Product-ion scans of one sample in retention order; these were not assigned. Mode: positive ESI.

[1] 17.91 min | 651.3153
111.122:6 127.111:4 131.085:7 171.113:5 187.139:5 245.152:5 255.215:6 257.123:6 269.207:5 273.220:15 297.194:6 299.201:4 301.222:10 302.210:7 303.222:4 305.211:5 315.085:100 315.192:7 316.091:16 333.166:7 613.347:4 615.286:5 633.303:9 633.408:5 651.322:7

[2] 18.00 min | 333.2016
69.068:11 81.069:6 83.084:23 97.098:8 145.037:12 149.065:7 173.158:7 177.053:100 178.058:18 195.065:5

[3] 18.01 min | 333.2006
69.070:14 81.068:5 83.085:32 97.102:6 145.027:25 146.034:4 177.055:100 178.059:23 195.066:15 249.136:5

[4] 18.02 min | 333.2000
69.068:19 83.085:33 84.087:7 145.029:20 177.053:100 178.056:8 195.061:8

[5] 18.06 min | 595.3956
83.086:6 109.098:8 131.088:6 145.102:7 147.075:7 149.057:7 171.121:6 187.144:5 201.172:5 203.168:5 203.222:5 213.173:7 231.135:5 231.168:8 255.213:22 256.213:8 259.172:34 273.222:49 274.223:21 277.185:9 283.206:6 301.212:100 302.222:21 302.291:5 319.225:22 320.255:5 410.346:6 467.457:5 471.952:6 577.359:5

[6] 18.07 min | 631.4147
83.048:15 113.101:6 121.100:9 145.102:5 157.093:7 159.120:6 177.167:5 195.119:6 199.136:6 213.159:10 217.148:6 221.137:6 231.167:11 232.162:5 241.144:5 255.210:34 256.210:18 259.167:25 261.189:7 263.136:14 263.248:5 273.166:6 273.219:64 274.230:17 277.211:6 281.134:5 283.209:5 301.216:100 302.218:17 302.303:6 309.218:7 319.225:46 365.274:6 577.379:6 595.404:7 597.450:5

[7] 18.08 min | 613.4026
109.103:7 127.116:6 131.080:5 143.133:5 145.111:9 153.114:5 185.125:6 187.147:8 191.114:7 197.131:7 199.160:5 201.160:7 217.127:7 229.192:6 231.167:14 243.086:10 255.216:25 256.246:6 259.176:16 260.173:10 261.103:15 261.181:7 263.130:8 273.220:52 274.225:20 277.177:6 279.124:8 301.215:100 302.216:22 313.179:5 319.228:21 320.229:6 481.288:6 559.386:5 593.417:12 595.400:6

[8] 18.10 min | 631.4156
127.111:4 131.089:6 143.083:4 145.103:9 159.123:4 191.107:5 255.210:25 256.207:13 259.169:24 260.184:7 273.220:43 274.221:15 278.174:5 283.203:6 297.190:6 301.214:100 302.227:15 319.229:23 320.228:7 320.281:4 321.226:4 321.260:4 515.365:4 595.405:4

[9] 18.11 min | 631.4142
127.109:15 131.080:5 145.100:11 146.968:5 191.108:7 199.143:8 199.171:6 213.165:6 231.165:8 243.174:4 255.208:25 256.208:4 259.167:42 263.119:4 270.221:4 273.219:66 274.223:13 277.176:10 283.198:9 301.215:100 302.217:20 319.225:39 320.230:6 577.397:5

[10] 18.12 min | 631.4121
113.091:7 127.109:5 131.084:10 132.088:4 145.099:4 185.132:4 187.152:7 193.118:5 199.154:8 213.166:5 225.003:5 231.170:5 241.217:5 245.140:4 255.214:25 256.214:8 259.169:23 261.194:5 263.115:6 273.222:74 274.225:14 277.180:7 277.231:7 301.217:100 302.223:19 319.230:44 320.226:14 321.209:4 577.390:6 593.441:5 595.397:5

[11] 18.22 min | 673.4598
127.110:6 131.086:13 145.103:9 157.099:5 171.115:6 199.144:9 231.135:5 255.212:33 256.208:5 273.219:70 274.220:16 283.203:6 299.204:6 301.216:62 302.221:12 303.232:5 319.224:28 320.228:6 320.270:5 603.450:5 617.425:8 618.422:5 619.435:100 620.439:54 621.435:11 637.440:5 638.444:6

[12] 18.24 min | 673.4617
131.086:7 145.102:7 199.150:4 255.210:33 256.213:4 273.222:51 274.222:15 301.215:50 302.218:11 319.227:22 320.230:5 619.433:100 620.436:50 621.435:11 637.448:4

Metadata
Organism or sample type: Eremophila cuneifolia
Instrument: micrOTOF-Q II
Sample: setting: eremean; material: leaf extract; phylogenetic clade: h11
Project: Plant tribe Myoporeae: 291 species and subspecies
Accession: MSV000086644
